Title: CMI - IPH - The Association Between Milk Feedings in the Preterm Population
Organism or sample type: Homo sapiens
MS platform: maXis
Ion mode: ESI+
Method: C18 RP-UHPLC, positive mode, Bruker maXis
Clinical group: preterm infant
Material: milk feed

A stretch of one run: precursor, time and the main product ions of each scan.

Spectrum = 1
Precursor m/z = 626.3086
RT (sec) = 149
n | peak_mz | RelativeIntensity
1 | 394.9766 | 38
2 | 476.9980 | 34
3 | 478.9926 | 53
4 | 540.0043 | 33
5 | 541.0079 | 140
6 | 542.0059 | 35
7 | 559.0158 | 31
8 | 622.0321 | 46
9 | 623.0308 | 1000
10 | 624.0319 | 284

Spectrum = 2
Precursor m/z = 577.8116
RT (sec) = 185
n | peak_mz | RelativeIntensity
1 | 70.0664 | 145
2 | 72.0821 | 56
3 | 102.0561 | 43
4 | 127.0864 | 70
5 | 129.1017 | 47
6 | 155.0805 | 170
7 | 172.1087 | 1000
8 | 173.1106 | 127
9 | 197.1305 | 72
10 | 227.0989 | 84
11 | 241.1272 | 76
12 | 267.1181 | 58
13 | 269.1205 | 60
14 | 286.1496 | 49
15 | 337.1043 | 104
16 | 371.2477 | 55
17 | 399.2342 | 68
18 | 528.2754 | 95

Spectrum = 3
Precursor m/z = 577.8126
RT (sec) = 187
n | peak_mz | RelativeIntensity
1 | 70.0664 | 132
2 | 86.0991 | 82
3 | 155.0812 | 179
4 | 172.1080 | 1000
5 | 173.1120 | 152
6 | 197.1292 | 50
7 | 232.1195 | 51
8 | 241.1271 | 111
9 | 269.1223 | 56
10 | 337.1036 | 175
11 | 340.1877 | 52
12 | 528.2776 | 126

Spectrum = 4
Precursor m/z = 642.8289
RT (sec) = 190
n | peak_mz | RelativeIntensity
1 | 70.0662 | 60
2 | 127.0866 | 39
3 | 155.0815 | 182
4 | 205.0814 | 67
5 | 241.1301 | 34
6 | 284.1229 | 41
7 | 302.1346 | 1000
8 | 303.1375 | 170
9 | 304.1389 | 32
10 | 401.2019 | 32
11 | 528.2789 | 59
12 | 640.2954 | 32

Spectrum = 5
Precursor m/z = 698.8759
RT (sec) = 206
n | peak_mz | RelativeIntensity
1 | 86.0976 | 239
2 | 127.0881 | 56
3 | 155.0812 | 362
4 | 197.1285 | 71
5 | 199.1076 | 71
6 | 217.1187 | 206
7 | 243.1330 | 57
8 | 256.1289 | 156
9 | 284.1238 | 1000
10 | 285.1264 | 134
11 | 369.2133 | 182
12 | 370.2158 | 64
13 | 397.2094 | 213
14 | 414.2349 | 228
15 | 415.2384 | 73
16 | 528.2771 | 78
17 | 657.3234 | 111
18 | 658.3210 | 63

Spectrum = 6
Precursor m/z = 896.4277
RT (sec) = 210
n | peak_mz | RelativeIntensity
1 | 155.0811 | 239
2 | 198.0870 | 515
3 | 216.0963 | 213
4 | 229.1171 | 187
5 | 284.1249 | 1000
6 | 314.0766 | 398
7 | 315.1673 | 361
8 | 369.2102 | 178
9 | 397.2086 | 605
10 | 398.2112 | 241
11 | 413.1437 | 327
12 | 496.2811 | 339
13 | 711.3658 | 505
14 | 809.3424 | 666
15 | 810.3396 | 372
16 | 811.3461 | 159
17 | 847.4385 | 188
18 | 884.4505 | 238

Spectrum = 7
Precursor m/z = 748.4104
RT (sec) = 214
n | peak_mz | RelativeIntensity
1 | 72.0816 | 121
2 | 86.0977 | 170
3 | 147.0759 | 60
4 | 155.0811 | 269
5 | 185.1656 | 76
6 | 244.1297 | 212
7 | 256.1301 | 158
8 | 284.1237 | 1000
9 | 285.1280 | 153
10 | 369.2140 | 199
11 | 397.2072 | 359
12 | 398.2113 | 149
13 | 442.7254 | 86
14 | 492.2635 | 91
15 | 496.2758 | 191
16 | 513.3019 | 98
17 | 633.8236 | 77
18 | 657.3229 | 106

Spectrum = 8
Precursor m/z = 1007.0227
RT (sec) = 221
n | peak_mz | RelativeIntensity
1 | 173.0914 | 249
2 | 189.1242 | 245
3 | 201.1234 | 479
4 | 228.1339 | 267
5 | 229.1178 | 1000
6 | 243.1332 | 385
7 | 274.0930 | 238
8 | 324.1561 | 236
9 | 324.1913 | 323
10 | 330.1662 | 350
11 | 342.2021 | 550
12 | 437.2389 | 276
13 | 471.2450 | 539
14 | 478.2528 | 344
15 | 540.2684 | 329
16 | 558.2775 | 723
17 | 559.2806 | 267
18 | 705.3797 | 361

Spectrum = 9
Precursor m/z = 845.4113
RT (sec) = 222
n | peak_mz | RelativeIntensity
1 | 70.0662 | 107
2 | 86.0964 | 66
3 | 159.0916 | 50
4 | 183.1494 | 1000
5 | 184.1511 | 107
6 | 188.0695 | 161
7 | 205.0963 | 193
8 | 211.1445 | 625
9 | 212.1487 | 76
10 | 268.1655 | 107
11 | 318.1805 | 155
12 | 355.1978 | 57
13 | 415.2359 | 596
14 | 416.2383 | 152
15 | 484.2408 | 46
16 | 598.2827 | 52
17 | 743.3686 | 55
18 | 845.4108 | 484

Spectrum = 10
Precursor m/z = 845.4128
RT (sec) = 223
n | peak_mz | RelativeIntensity
1 | 70.0669 | 217
2 | 86.0955 | 111
3 | 159.0924 | 70
4 | 183.1483 | 1000
5 | 184.1515 | 130
6 | 188.0692 | 186
7 | 205.0963 | 131
8 | 211.1441 | 588
9 | 212.1450 | 71
10 | 227.1754 | 55
11 | 243.1416 | 57
12 | 268.1674 | 52
13 | 318.1802 | 167
14 | 355.1954 | 62
15 | 415.2358 | 523
16 | 416.2377 | 128
17 | 810.4185 | 102
18 | 845.4116 | 291

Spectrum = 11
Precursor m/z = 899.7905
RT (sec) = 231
n | peak_mz | RelativeIntensity
1 | 144.0654 | 71
2 | 186.0758 | 77
3 | 212.1387 | 76
4 | 216.0983 | 74
5 | 226.1218 | 141
6 | 245.1274 | 65
7 | 274.0917 | 161
8 | 278.1539 | 63
9 | 292.1008 | 66
10 | 314.1349 | 89
11 | 323.1729 | 165
12 | 331.1621 | 258
13 | 367.2336 | 61
14 | 428.2139 | 1000
15 | 429.2177 | 278
16 | 430.2233 | 64
17 | 526.2721 | 75
18 | 798.9108 | 69

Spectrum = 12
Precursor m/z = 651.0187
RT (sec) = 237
n | peak_mz | RelativeIntensity
1 | 102.0561 | 98
2 | 120.0806 | 1000
3 | 121.0832 | 105
4 | 129.1031 | 182
5 | 169.0994 | 81
6 | 186.1238 | 78
7 | 188.0672 | 80
8 | 199.1117 | 166
9 | 217.1315 | 178
10 | 219.1483 | 554
11 | 220.1495 | 95
12 | 227.1024 | 297
13 | 245.1285 | 105
14 | 247.1451 | 294
15 | 318.1795 | 121
16 | 326.1679 | 163
17 | 337.1042 | 590
18 | 338.1076 | 131

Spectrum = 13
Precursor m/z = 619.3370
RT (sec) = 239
n | peak_mz | RelativeIntensity
1 | 120.0811 | 72
2 | 125.9917 | 52
3 | 219.1492 | 106
4 | 269.9376 | 46
5 | 289.9423 | 52
6 | 331.9539 | 122
7 | 351.9603 | 93
8 | 373.9662 | 51
9 | 393.9704 | 235
10 | 413.9776 | 125
11 | 415.9724 | 141
12 | 455.9885 | 173
13 | 457.9822 | 65
14 | 475.9935 | 183
15 | 477.9894 | 363
16 | 540.0062 | 1000
17 | 541.0070 | 67
18 | 558.0162 | 314

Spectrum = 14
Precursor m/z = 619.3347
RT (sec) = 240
n | peak_mz | RelativeIntensity
1 | 120.0807 | 70
2 | 219.1487 | 52
3 | 287.9481 | 51
4 | 289.9438 | 51
5 | 331.9538 | 102
6 | 351.9597 | 82
7 | 353.9558 | 47
8 | 373.9661 | 52
9 | 393.9702 | 222
10 | 413.9762 | 144
11 | 415.9720 | 122
12 | 455.9894 | 192
13 | 457.9829 | 73
14 | 475.9944 | 191
15 | 477.9901 | 357
16 | 540.0067 | 1000
17 | 541.0090 | 78
18 | 558.0165 | 312

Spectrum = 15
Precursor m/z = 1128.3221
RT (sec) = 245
n | peak_mz | RelativeIntensity
1 | 86.0980 | 254
2 | 167.0368 | 273
3 | 171.0786 | 241
4 | 171.1141 | 443
5 | 175.0889 | 252
6 | 181.0975 | 289
7 | 186.0758 | 251
8 | 199.1088 | 346
9 | 203.0854 | 696
10 | 204.0854 | 676
11 | 216.0982 | 227
12 | 227.1018 | 252
13 | 268.1292 | 281
14 | 274.0934 | 1000
15 | 292.1046 | 315
16 | 316.1674 | 214
17 | 369.1794 | 289
18 | 692.3306 | 218

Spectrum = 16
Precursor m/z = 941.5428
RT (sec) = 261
n | peak_mz | RelativeIntensity
1 | 136.0761 | 635
2 | 169.1331 | 198
3 | 181.0976 | 437
4 | 183.1492 | 138
5 | 197.1286 | 240
6 | 211.1444 | 203
7 | 231.1705 | 198
8 | 258.1083 | 140
9 | 275.1021 | 192
10 | 292.1291 | 1000
11 | 293.1325 | 142
12 | 421.1722 | 633
13 | 441.3072 | 323
14 | 617.2928 | 135
15 | 730.3763 | 209
16 | 730.9528 | 150
17 | 825.9525 | 138
18 | 941.5343 | 444

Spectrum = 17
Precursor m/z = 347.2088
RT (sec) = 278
n | peak_mz | RelativeIntensity
1 | 93.0208 | 78
2 | 99.0209 | 70
3 | 112.0282 | 1000
4 | 112.9914 | 91
5 | 121.0334 | 315
6 | 127.1119 | 117
7 | 131.0016 | 773
8 | 149.0122 | 589
9 | 167.0227 | 244
10 | 175.0802 | 390
11 | 183.0694 | 80
12 | 201.0797 | 118
13 | 219.0896 | 141
14 | 223.0487 | 875
15 | 237.1007 | 349
16 | 238.1315 | 188
17 | 275.1172 | 273
18 | 293.1271 | 486

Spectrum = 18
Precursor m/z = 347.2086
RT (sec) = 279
n | peak_mz | RelativeIntensity
1 | 93.0206 | 121
2 | 98.9754 | 70
3 | 99.0211 | 105
4 | 112.0283 | 1000
5 | 121.0329 | 288
6 | 127.1111 | 138
7 | 131.0020 | 875
8 | 149.0123 | 538
9 | 167.0236 | 257
10 | 175.0807 | 308
11 | 183.0700 | 82
12 | 201.0789 | 116
13 | 219.0915 | 185
14 | 223.0488 | 775
15 | 237.1008 | 391
16 | 238.1317 | 172
17 | 275.1168 | 221
18 | 293.1263 | 383

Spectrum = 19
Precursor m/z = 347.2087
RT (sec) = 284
n | peak_mz | RelativeIntensity
1 | 112.0283 | 261
2 | 112.9912 | 113
3 | 127.1120 | 118
4 | 131.0015 | 1000
5 | 149.0120 | 772
6 | 167.0227 | 286
7 | 175.0802 | 249
8 | 183.0689 | 140
9 | 184.0841 | 80
10 | 201.0798 | 165
11 | 201.1487 | 65
12 | 219.0904 | 214
13 | 223.0484 | 561
14 | 237.1008 | 505
15 | 238.1325 | 202
16 | 275.1165 | 445
17 | 293.1269 | 613
18 | 294.1300 | 73

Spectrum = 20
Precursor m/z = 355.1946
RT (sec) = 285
n | peak_mz | RelativeIntensity
1 | 109.1026 | 86
2 | 127.1119 | 183
3 | 145.1198 | 74
4 | 146.9738 | 483
5 | 164.9841 | 1000
6 | 165.9863 | 73
7 | 166.9836 | 90
8 | 201.1490 | 515
9 | 217.0527 | 78
10 | 235.0623 | 281
11 | 239.0231 | 88
12 | 243.0673 | 151
13 | 253.0733 | 167
14 | 261.0782 | 469
15 | 279.0858 | 109
16 | 291.0896 | 886
17 | 292.0904 | 129
18 | 293.0888 | 128

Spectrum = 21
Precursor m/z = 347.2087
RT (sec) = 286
n | peak_mz | RelativeIntensity
1 | 112.0283 | 238
2 | 112.9911 | 98
3 | 127.1116 | 118
4 | 131.0015 | 1000
5 | 149.0121 | 747
6 | 167.0225 | 297
7 | 175.0800 | 227
8 | 183.0694 | 146
9 | 184.0846 | 73
10 | 201.0793 | 169
11 | 201.1480 | 68
12 | 219.0904 | 206
13 | 223.0486 | 570
14 | 237.1006 | 494
15 | 238.1326 | 186
16 | 275.1165 | 412
17 | 293.1269 | 616
18 | 294.1301 | 70

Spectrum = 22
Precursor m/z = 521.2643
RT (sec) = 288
n | peak_mz | RelativeIntensity
1 | 112.9916 | 54
2 | 131.0010 | 63
3 | 149.0128 | 76
4 | 183.0694 | 188
5 | 201.0798 | 251
6 | 219.0900 | 436
7 | 237.1009 | 1000
8 | 238.1035 | 128
9 | 255.1102 | 86
10 | 257.1050 | 143
11 | 263.1167 | 46
12 | 275.1173 | 356
13 | 293.1281 | 256
14 | 303.1113 | 248
15 | 321.1231 | 364
16 | 322.1268 | 74
17 | 401.2204 | 47
18 | 419.2320 | 58

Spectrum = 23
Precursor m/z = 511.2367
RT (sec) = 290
n | peak_mz | RelativeIntensity
1 | 112.9914 | 59
2 | 131.0021 | 76
3 | 137.0602 | 57
4 | 183.0695 | 359
5 | 201.0796 | 313
6 | 219.0910 | 378
7 | 237.1016 | 1000
8 | 238.1026 | 81
9 | 255.1121 | 60
10 | 257.1053 | 212
11 | 275.1172 | 583
12 | 293.1271 | 417
13 | 294.1322 | 87
14 | 311.0925 | 69
15 | 383.2052 | 57
16 | 401.2250 | 148
17 | 402.2219 | 59
18 | 419.2317 | 106

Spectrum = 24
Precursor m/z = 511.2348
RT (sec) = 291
n | peak_mz | RelativeIntensity
1 | 112.9901 | 88
2 | 131.0014 | 86
3 | 149.0114 | 68
4 | 183.0695 | 252
5 | 201.0797 | 276
6 | 219.0901 | 411
7 | 237.1013 | 1000
8 | 238.1036 | 102
9 | 255.1115 | 131
10 | 257.1045 | 193
11 | 275.1161 | 497
12 | 293.0831 | 90
13 | 293.1278 | 593
14 | 294.1283 | 87
15 | 295.1237 | 88
16 | 311.0924 | 100
17 | 401.2215 | 103
18 | 419.2313 | 166

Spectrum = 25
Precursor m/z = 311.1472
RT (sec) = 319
n | peak_mz | RelativeIntensity
1 | 105.0323 | 80
2 | 121.0627 | 54
3 | 139.0051 | 83
4 | 149.0596 | 284
5 | 159.1158 | 66
6 | 165.0524 | 60
7 | 181.0845 | 47
8 | 183.0672 | 254
9 | 199.0276 | 47
10 | 201.0786 | 304
11 | 213.0540 | 46
12 | 219.0913 | 466
13 | 220.0949 | 59
14 | 237.1013 | 1000
15 | 238.1044 | 107
16 | 245.0636 | 46
17 | 255.1105 | 77

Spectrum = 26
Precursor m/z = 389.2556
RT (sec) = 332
n | peak_mz | RelativeIntensity
1 | 112.0287 | 708
2 | 121.0337 | 297
3 | 131.0010 | 371
4 | 137.1308 | 67
5 | 149.0128 | 294
6 | 167.0201 | 131
7 | 189.0965 | 297
8 | 211.1008 | 134
9 | 223.0482 | 371
10 | 247.1186 | 110
11 | 265.1319 | 164
12 | 266.1336 | 72
13 | 266.1646 | 87
14 | 293.1871 | 70
15 | 302.1863 | 183
16 | 303.1518 | 115
17 | 321.1592 | 287
18 | 376.2587 | 1000

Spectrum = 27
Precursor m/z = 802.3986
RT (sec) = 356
n | peak_mz | RelativeIntensity
1 | 122.0634 | 55
2 | 140.0697 | 160
3 | 152.0711 | 112
4 | 170.0805 | 71
5 | 188.0914 | 66
6 | 220.0366 | 146
7 | 294.0756 | 59
8 | 337.2743 | 1000
9 | 338.2757 | 282
10 | 350.1431 | 82
11 | 538.2980 | 197
12 | 539.2976 | 77
13 | 556.3044 | 756
14 | 557.3077 | 307
15 | 558.3120 | 61
16 | 586.3119 | 149
17 | 766.3840 | 63
18 | 802.4017 | 47

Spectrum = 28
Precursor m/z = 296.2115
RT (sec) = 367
n | peak_mz | RelativeIntensity
1 | 81.0688 | 48
2 | 84.9614 | 60
3 | 109.0991 | 45
4 | 115.0074 | 47
5 | 187.0259 | 43
6 | 211.1003 | 527
7 | 212.1042 | 121
8 | 229.1117 | 646
9 | 247.1214 | 930
10 | 248.1262 | 117
11 | 265.1317 | 1000
12 | 266.1386 | 159
13 | 266.9987 | 125
14 | 267.9963 | 50
15 | 276.1515 | 96
16 | 283.0262 | 84
17 | 283.1439 | 87

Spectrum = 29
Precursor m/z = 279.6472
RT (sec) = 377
n | peak_mz | RelativeIntensity
1 | 86.0973 | 126
2 | 104.1079 | 325
3 | 112.9919 | 251
4 | 124.9993 | 290
5 | 131.0009 | 170
6 | 136.9310 | 323
7 | 139.0309 | 91
8 | 150.0379 | 59
9 | 154.9417 | 262
10 | 162.9471 | 227
11 | 172.9519 | 151
12 | 180.9575 | 188
13 | 184.0734 | 1000
14 | 190.9648 | 79
15 | 192.9554 | 104
16 | 198.9693 | 220
17 | 210.9669 | 80
18 | 216.9786 | 165

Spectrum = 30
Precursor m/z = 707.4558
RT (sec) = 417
n | peak_mz | RelativeIntensity
1 | 123.0416 | 115
2 | 139.0065 | 44
3 | 139.0742 | 40
4 | 181.0842 | 35
5 | 197.0752 | 48
6 | 209.0784 | 39
7 | 251.1291 | 29
8 | 271.1183 | 35
9 | 277.1754 | 34
10 | 309.1341 | 32
11 | 329.1559 | 37
12 | 341.1533 | 30
13 | 385.1844 | 42
14 | 395.2792 | 48
15 | 397.1797 | 46
16 | 705.4194 | 42
17 | 705.4807 | 47
18 | 707.4552 | 1000

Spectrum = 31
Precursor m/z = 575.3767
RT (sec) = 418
n | peak_mz | RelativeIntensity
1 | 123.0414 | 32
2 | 123.0802 | 23
3 | 175.0279 | 24
4 | 181.0837 | 64
5 | 195.0991 | 25
6 | 197.0772 | 19
7 | 207.0639 | 19
8 | 211.0946 | 29
9 | 223.0936 | 18
10 | 235.1299 | 17
11 | 237.0664 | 20
12 | 237.1077 | 25
13 | 265.0964 | 18
14 | 575.3768 | 1000

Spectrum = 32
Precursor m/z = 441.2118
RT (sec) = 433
n | peak_mz | RelativeIntensity
1 | 121.0622 | 268
2 | 121.1033 | 274
3 | 123.0424 | 1000
4 | 123.0784 | 296
5 | 139.0044 | 274
6 | 155.0110 | 324
7 | 157.0167 | 414
8 | 165.0555 | 321
9 | 177.0868 | 259
10 | 179.0660 | 477
11 | 183.0657 | 315
12 | 209.0785 | 505
13 | 237.1071 | 308
14 | 251.1233 | 293
15 | 253.1057 | 408
16 | 267.1171 | 280
17 | 340.2908 | 464
18 | 373.2247 | 302

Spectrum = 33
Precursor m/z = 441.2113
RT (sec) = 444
n | peak_mz | RelativeIntensity
1 | 111.0829 | 390
2 | 123.0799 | 426
3 | 136.0447 | 436
4 | 151.0735 | 436
5 | 157.0203 | 615
6 | 163.0734 | 405
7 | 164.0805 | 446
8 | 177.0891 | 477
9 | 181.0827 | 559
10 | 193.0861 | 610
11 | 195.1070 | 420
12 | 209.0801 | 1000
13 | 225.0813 | 420
14 | 237.1083 | 744
15 | 355.2161 | 446

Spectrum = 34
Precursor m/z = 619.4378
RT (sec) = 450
n | peak_mz | RelativeIntensity
1 | 125.9920 | 29
2 | 287.9474 | 32
3 | 289.9430 | 30
4 | 290.9284 | 34
5 | 331.9532 | 75
6 | 351.9601 | 36
7 | 353.9588 | 32
8 | 393.9706 | 151
9 | 413.9756 | 65
10 | 415.9716 | 85
11 | 455.9878 | 128
12 | 457.9832 | 40
13 | 475.9927 | 134
14 | 477.9906 | 208
15 | 540.0065 | 559
16 | 541.0090 | 59
17 | 558.0161 | 204
18 | 619.4401 | 1000

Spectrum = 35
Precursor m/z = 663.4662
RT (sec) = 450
n | peak_mz | RelativeIntensity
1 | 111.0813 | 8
2 | 123.0426 | 29
3 | 133.0857 | 8
4 | 137.0569 | 9
5 | 138.0629 | 9
6 | 139.0073 | 12
7 | 181.0819 | 10
8 | 184.0710 | 10
9 | 197.0793 | 11
10 | 209.0762 | 9
11 | 211.0978 | 9
12 | 255.1190 | 10
13 | 271.1166 | 14
14 | 283.1154 | 11
15 | 337.1081 | 7
16 | 337.1642 | 7
17 | 341.1569 | 10
18 | 663.4666 | 1000

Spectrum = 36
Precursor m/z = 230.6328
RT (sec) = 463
n | peak_mz | RelativeIntensity
1 | 71.9523 | 56
2 | 98.9754 | 84
3 | 112.9904 | 318
4 | 128.9860 | 51
5 | 131.0019 | 162
6 | 149.0127 | 176
7 | 167.0257 | 64
8 | 183.0689 | 464
9 | 201.0800 | 755
10 | 219.0903 | 1000

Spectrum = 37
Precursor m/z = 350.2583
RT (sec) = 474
n | peak_mz | RelativeIntensity
1 | 71.0848 | 41
2 | 99.0188 | 54
3 | 100.9928 | 39
4 | 109.1021 | 42
5 | 112.0277 | 137
6 | 112.9926 | 77
7 | 121.0347 | 95
8 | 131.0014 | 506
9 | 137.0952 | 39
10 | 149.0116 | 446
11 | 167.0222 | 197
12 | 223.0480 | 245
13 | 295.1932 | 336
14 | 313.2043 | 609
15 | 313.2707 | 48
16 | 314.2102 | 113
17 | 331.2162 | 1000
18 | 332.2184 | 179

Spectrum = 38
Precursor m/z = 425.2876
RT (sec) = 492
n | peak_mz | RelativeIntensity
1 | 109.0631 | 48
2 | 121.1010 | 46
3 | 123.0418 | 104
4 | 123.0805 | 77
5 | 135.0822 | 44
6 | 137.1334 | 44
7 | 159.1177 | 66
8 | 177.0855 | 45
9 | 181.0816 | 99
10 | 183.0599 | 46
11 | 193.0815 | 57
12 | 207.1007 | 51
13 | 221.1156 | 49
14 | 223.0935 | 118
15 | 237.1096 | 73
16 | 423.2336 | 54
17 | 423.2707 | 93
18 | 425.2859 | 1000

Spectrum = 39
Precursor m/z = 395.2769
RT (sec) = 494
n | peak_mz | RelativeIntensity
1 | 131.0025 | 96
2 | 183.0682 | 100
3 | 201.0792 | 232
4 | 201.1482 | 139
5 | 207.0987 | 86
6 | 209.0798 | 165
7 | 211.1007 | 260
8 | 219.0914 | 178
9 | 223.0945 | 115
10 | 229.1091 | 312
11 | 229.1800 | 140
12 | 237.1019 | 579
13 | 247.1225 | 447
14 | 265.1321 | 373
15 | 266.1316 | 115
16 | 275.1178 | 146
17 | 321.1571 | 83
18 | 395.2776 | 1000

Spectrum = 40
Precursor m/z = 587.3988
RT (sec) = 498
n | peak_mz | RelativeIntensity
1 | 127.1113 | 461
2 | 155.1426 | 521
3 | 173.0108 | 286
4 | 175.0054 | 175
5 | 187.0247 | 179
6 | 189.0068 | 222
7 | 191.0211 | 212
8 | 201.1480 | 925
9 | 229.1802 | 1000
10 | 243.0882 | 204
11 | 293.0892 | 391
12 | 295.0841 | 211
13 | 321.1202 | 418
14 | 323.1152 | 166
15 | 355.2842 | 792
16 | 356.2868 | 211
17 | 447.2260 | 295
18 | 449.2229 | 223

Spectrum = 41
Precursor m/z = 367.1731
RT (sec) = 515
n | peak_mz | RelativeIntensity
1 | 95.0870 | 85
2 | 109.0624 | 59
3 | 121.0609 | 77
4 | 123.0815 | 82
5 | 137.0564 | 70
6 | 147.1165 | 59
7 | 163.0721 | 65
8 | 165.9769 | 107
9 | 183.0612 | 74
10 | 194.0091 | 322
11 | 199.1691 | 1000
12 | 200.1727 | 151
13 | 209.0768 | 123
14 | 212.0220 | 71
15 | 223.0970 | 77
16 | 237.1092 | 64
17 | 365.1351 | 167
18 | 367.1712 | 65

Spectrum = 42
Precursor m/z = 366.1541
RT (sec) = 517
n | peak_mz | RelativeIntensity
1 | 85.0996 | 35
2 | 93.0711 | 47
3 | 95.0869 | 58
4 | 123.0416 | 54
5 | 123.0781 | 56
6 | 136.0224 | 36
7 | 137.1324 | 39
8 | 149.0564 | 32
9 | 165.9783 | 118
10 | 167.9951 | 121
11 | 193.0822 | 45
12 | 194.0091 | 383
13 | 199.1695 | 1000
14 | 200.1709 | 59
15 | 212.0182 | 136

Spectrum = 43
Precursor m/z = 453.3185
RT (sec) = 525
n | peak_mz | RelativeIntensity
1 | 119.0876 | 73
2 | 123.0410 | 169
3 | 123.0794 | 107
4 | 123.1171 | 80
5 | 137.0570 | 81
6 | 165.0515 | 66
7 | 179.0687 | 88
8 | 181.0855 | 60
9 | 191.0701 | 59
10 | 209.0775 | 125
11 | 223.0934 | 64
12 | 237.1077 | 62
13 | 251.1234 | 74
14 | 253.1398 | 60
15 | 263.1212 | 63
16 | 323.1411 | 71
17 | 325.1631 | 57
18 | 453.3193 | 1000

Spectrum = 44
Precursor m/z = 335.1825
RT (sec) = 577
n | peak_mz | RelativeIntensity
1 | 95.0867 | 578
2 | 97.0672 | 441
3 | 121.1010 | 426
4 | 123.0808 | 449
5 | 135.1166 | 293
6 | 137.0935 | 384
7 | 149.0965 | 297
8 | 223.0941 | 365
9 | 277.1424 | 1000
10 | 277.1766 | 544
11 | 279.1196 | 350
12 | 333.1596 | 373
13 | 333.3080 | 327
14 | 335.1829 | 460

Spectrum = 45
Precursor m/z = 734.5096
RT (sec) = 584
n | peak_mz | RelativeIntensity
1 | 109.1011 | 32
2 | 127.1119 | 237
3 | 265.1410 | 31
4 | 267.1209 | 31
5 | 327.2534 | 1000
6 | 328.2567 | 206

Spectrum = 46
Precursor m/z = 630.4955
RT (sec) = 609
n | peak_mz | RelativeIntensity
1 | 86.0969 | 553
2 | 123.0412 | 78
3 | 123.0816 | 74
4 | 132.1016 | 1000
5 | 133.1047 | 143
6 | 136.0198 | 40
7 | 137.0569 | 35
8 | 139.0779 | 39
9 | 181.0863 | 57
10 | 195.1003 | 50
11 | 209.0785 | 58
12 | 223.0921 | 47
13 | 237.1105 | 39
14 | 255.1213 | 46
15 | 267.1202 | 41
16 | 295.1522 | 48
17 | 355.2875 | 43
18 | 627.5333 | 42

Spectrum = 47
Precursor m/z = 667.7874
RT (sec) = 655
n | peak_mz | RelativeIntensity
1 | 123.0418 | 101
2 | 137.0571 | 62
3 | 181.0835 | 55
4 | 195.0988 | 43
5 | 197.0774 | 46
6 | 221.1136 | 40
7 | 237.1086 | 53
8 | 255.1192 | 42
9 | 325.1608 | 39
10 | 389.2507 | 55
11 | 409.2660 | 70
12 | 438.2875 | 53
13 | 447.2928 | 65
14 | 467.3061 | 57
15 | 496.3337 | 49
16 | 505.3325 | 52
17 | 621.4183 | 48
18 | 667.7884 | 1000

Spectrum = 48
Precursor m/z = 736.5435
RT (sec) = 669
n | peak_mz | RelativeIntensity
1 | 74.0974 | 1000
2 | 123.0402 | 164
3 | 137.0567 | 144
4 | 181.0830 | 71
5 | 195.0981 | 92
6 | 197.0777 | 147
7 | 209.0777 | 119
8 | 211.0929 | 101
9 | 223.0975 | 81
10 | 237.1108 | 99
11 | 251.1287 | 98
12 | 253.1404 | 73
13 | 255.1190 | 152
14 | 267.1220 | 69
15 | 269.1387 | 79
16 | 323.1436 | 73
17 | 329.1577 | 115
18 | 495.2648 | 74

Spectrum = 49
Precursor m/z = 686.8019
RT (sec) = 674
n | peak_mz | RelativeIntensity
1 | 123.0416 | 130
2 | 137.0574 | 56
3 | 181.0840 | 66
4 | 195.0991 | 77
5 | 197.0795 | 82
6 | 223.0926 | 45
7 | 237.1087 | 74
8 | 251.1259 | 43
9 | 255.1190 | 96
10 | 329.1578 | 65
11 | 385.1826 | 50
12 | 409.2646 | 43
13 | 438.2866 | 46
14 | 447.2943 | 74
15 | 505.3356 | 55
16 | 563.3743 | 57
17 | 679.4572 | 56
18 | 686.8000 | 1000

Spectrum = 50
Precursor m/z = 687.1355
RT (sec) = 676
n | peak_mz | RelativeIntensity
1 | 123.0416 | 149
2 | 137.0570 | 43
3 | 181.0831 | 81
4 | 195.0989 | 64
5 | 197.0784 | 82
6 | 209.0797 | 51
7 | 211.0946 | 43
8 | 237.1109 | 54
9 | 253.1047 | 50
10 | 255.1189 | 103
11 | 267.1199 | 42
12 | 329.1590 | 74
13 | 385.1831 | 49
14 | 447.2926 | 46
15 | 467.3079 | 43
16 | 496.3298 | 39
17 | 685.4355 | 799
18 | 687.1354 | 1000

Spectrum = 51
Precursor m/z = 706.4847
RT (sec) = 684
n | peak_mz | RelativeIntensity
1 | 117.0911 | 35
2 | 123.0415 | 57
3 | 137.0573 | 35
4 | 181.0821 | 35
5 | 183.0609 | 30
6 | 197.0785 | 54
7 | 209.0778 | 31
8 | 255.1186 | 47
9 | 389.2490 | 33
10 | 409.2676 | 33
11 | 438.2882 | 47
12 | 447.2945 | 38
13 | 467.3085 | 43
14 | 496.3311 | 32
15 | 505.3309 | 39
16 | 525.3568 | 32
17 | 679.4545 | 39
18 | 706.4836 | 1000

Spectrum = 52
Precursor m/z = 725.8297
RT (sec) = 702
n | peak_mz | RelativeIntensity
1 | 123.0420 | 64
2 | 137.0582 | 39
3 | 181.0837 | 36
4 | 195.1001 | 37
5 | 197.0772 | 42
6 | 209.0770 | 34
7 | 237.1095 | 29
8 | 380.2454 | 32
9 | 389.2505 | 42
10 | 409.2641 | 40
11 | 438.2883 | 58
12 | 447.2940 | 43
13 | 467.3112 | 51
14 | 496.3335 | 29
15 | 525.3505 | 41
16 | 554.3697 | 29
17 | 679.4609 | 33
18 | 725.8300 | 1000

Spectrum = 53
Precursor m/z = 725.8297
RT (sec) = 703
n | peak_mz | RelativeIntensity
1 | 123.0415 | 65
2 | 137.0577 | 41
3 | 179.0684 | 28
4 | 181.0833 | 31
5 | 186.1240 | 26
6 | 195.1002 | 32
7 | 197.0775 | 29
8 | 209.0776 | 45
9 | 237.1098 | 40
10 | 255.1189 | 35
11 | 380.2480 | 36
12 | 409.2682 | 32
13 | 467.3078 | 39
14 | 496.3293 | 44
15 | 505.3380 | 42
16 | 525.3546 | 33
17 | 679.4705 | 36
18 | 725.8309 | 1000

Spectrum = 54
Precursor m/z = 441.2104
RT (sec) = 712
n | peak_mz | RelativeIntensity
1 | 121.0626 | 245
2 | 123.0418 | 1000
3 | 137.0573 | 288
4 | 165.0520 | 192
5 | 179.0678 | 187
6 | 181.0834 | 479
7 | 183.0646 | 193
8 | 193.0852 | 170
9 | 197.0790 | 163
10 | 209.0809 | 301
11 | 221.1140 | 159
12 | 223.0932 | 162
13 | 235.1283 | 172
14 | 237.1087 | 203
15 | 237.1441 | 228
16 | 251.1250 | 259
17 | 255.1201 | 297
18 | 439.2334 | 283

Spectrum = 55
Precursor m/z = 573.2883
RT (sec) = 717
n | peak_mz | RelativeIntensity
1 | 121.0621 | 335
2 | 123.0413 | 1000
3 | 137.0573 | 532
4 | 139.0721 | 183
5 | 179.1055 | 161
6 | 181.0828 | 649
7 | 193.0848 | 170
8 | 195.0988 | 547
9 | 197.0788 | 313
10 | 211.0933 | 260
11 | 223.0935 | 189
12 | 237.1108 | 356
13 | 255.1199 | 291
14 | 267.1181 | 176
15 | 269.1382 | 173
16 | 295.1503 | 247
17 | 313.1643 | 234
18 | 571.3152 | 150

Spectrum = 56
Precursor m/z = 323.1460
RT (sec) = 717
n | peak_mz | RelativeIntensity
1 | 121.0621 | 58
2 | 123.0415 | 141
3 | 183.0629 | 116
4 | 191.0680 | 107
5 | 193.0849 | 96
6 | 207.1018 | 74
7 | 209.0785 | 154
8 | 233.1143 | 95
9 | 251.1243 | 235
10 | 277.1414 | 90
11 | 321.1313 | 77
12 | 321.1633 | 127
13 | 321.2370 | 69
14 | 323.1448 | 1000

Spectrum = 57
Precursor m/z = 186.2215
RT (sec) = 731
n | peak_mz | RelativeIntensity
1 | 84.9446 | 39
2 | 98.9614 | 175
3 | 100.9568 | 73
4 | 114.9574 | 92
5 | 115.9633 | 102
6 | 116.9718 | 1000
7 | 117.9585 | 46
8 | 117.9768 | 63
9 | 118.9673 | 429
10 | 119.9679 | 39
11 | 120.9649 | 33
12 | 126.9674 | 241
13 | 128.9632 | 138
14 | 130.9516 | 50
15 | 132.9653 | 55
16 | 148.9610 | 297
17 | 149.9640 | 48
18 | 150.9573 | 156
